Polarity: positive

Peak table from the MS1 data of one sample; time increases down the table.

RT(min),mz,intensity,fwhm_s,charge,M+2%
13.78,319.302,3.6e1,4,-,-
13.78,112.518,3.0e1,21,-,-
13.78,245.884,1.4e1,3,-,-
13.79,417.240,3.0e1,15,-,-
13.80,337.286,6.3e1,4,-,-
13.80,186.980,3.5e1,4,-,-
13.80,399.305,2.1e1,5,-,-
13.82,223.988,4.0e1,6,-,-
13.82,158.966,2.5e1,8,-,-
13.82,142.990,1.9e1,3,-,-
13.83,527.429,1.3e1,3,-,-
13.83,184.989,6.2e1,8,-,-
13.83,473.346,2.0e1,5,-,-
13.83,435.239,1.8e1,3,-,-
13.83,341.362,1.7e1,6,-,-
13.84,517.366,1.5e1,4,-,-
13.85,140.998,3.3e1,6,-,-
13.86,143.960,6.0e1,5,-,-
13.86,284.913,1.8e1,3,-,-
13.87,263.238,2.2e1,5,-,-
13.87,394.351,2.1e1,6,-,-
13.89,141.969,6.8e1,4,-,-
13.89,408.364,3.3e1,5,-,-
13.89,140.957,1.8e1,3,-,-
13.89,113.964,3.0e1,18,-,-
13.89,408.374,2.7e1,7,-,-
13.89,350.331,1.5e1,4,-,-
13.90,165.991,2.5e1,11,-,-
13.90,385.293,2.0e1,6,-,-
13.92,101.073,1.9e1,15,-,-
13.92,447.247,1.2e1,3,-,-
13.93,110.019,4.3e1,78,-,-
13.93,245.884,1.4e1,4,-,-
13.93,101.011,1.4e1,6,-,-
13.94,117.961,1.6e1,6,-,-
13.94,140.954,1.3e1,5,-,-
13.96,143.963,6.0e1,20,-,-
13.97,111.521,5.7e1,109,-,-
13.98,137.971,1.6e1,3,-,-
13.99,141.987,3.9e1,6,-,-
13.99,834.595,1.2e1,9,-,-
14.00,241.886,3.5e1,16,-,-
14.00,115.967,3.2e1,8,-,-
14.00,435.287,1.2e1,3,-,-
14.00,182.967,5.3e1,11,-,-
14.00,243.887,4.4e1,8,-,-
14.00,508.336,2.0e1,4,-,-
14.01,145.958,2.9e1,5,-,-
14.02,616.408,5.1e1,2,-,-
14.02,113.014,2.9e1,4,-,-
14.02,618.414,2.5e1,3,-,-
14.03,599.407,7.2e1,6,-,-
14.03,649.399,1.6e1,4,-,-
14.04,113.967,3.5e1,4,-,-
14.05,223.988,3.1e1,8,-,-
14.05,100.014,2.8e1,3,-,-
14.08,186.978,4.3e1,5,-,-
14.08,142.990,2.1e1,4,-,-
14.08,791.579,1.4e1,8,-,-
14.08,156.988,1.2e1,3,-,-
14.10,110.019,3.8e1,12,-,-
14.10,165.987,2.2e1,6,-,-
14.10,371.095,1.5e1,5,-,-
14.10,156.994,1.5e1,4,-,-
14.11,337.278,7.5e1,5,-,-
14.11,245.880,1.5e1,4,-,-
14.11,337.274,6.0e1,8,-,-
14.11,144.982,2.2e1,4,-,-
14.11,614.483,1.7e1,8,-,-
14.12,241.884,2.8e1,8,-,-
14.12,138.974,1.3e1,5,-,-
14.15,243.883,3.6e1,4,-,-
14.15,487.352,1.7e1,4,-,-
14.16,397.372,2.2e1,5,-,-
14.17,101.073,2.7e1,11,-,-
14.17,702.530,2.1e1,4,-,-
14.17,100.009,1.5e1,4,-,-
14.17,438.388,1.2e1,6,-,-
14.18,332.148,7.4e1,4,-,-
14.18,109.103,3.5e1,3,-,-
14.18,309.100,3.1e1,5,-,-
14.18,433.080,2.3e1,6,-,-
14.18,277.218,2.2e1,4,-,-
14.18,269.069,1.9e1,4,-,-
14.19,616.414,7.3e1,5,-,-
14.19,949.522,3.1e1,3,1,-
14.19,195.141,2.9e1,4,-,-
14.19,717.299,2.6e1,4,-,-
14.19,179.142,1.8e1,2,-,-
14.19,602.428,1.7e1,7,-,-
14.19,952.496,1.7e1,3,-,-
14.20,619.447,1.3e1,8,-,-
14.21,182.968,4.6e1,3,-,-
14.21,223.992,3.7e1,18,-,-
14.21,417.242,2.7e1,9,-,-
14.22,101.008,1.2e1,17,-,-
14.23,115.966,2.8e1,15,-,-
14.23,658.520,1.7e1,5,-,-
14.24,335.261,4.6e1,5,-,-
14.24,728.488,4.6e1,7,1,-
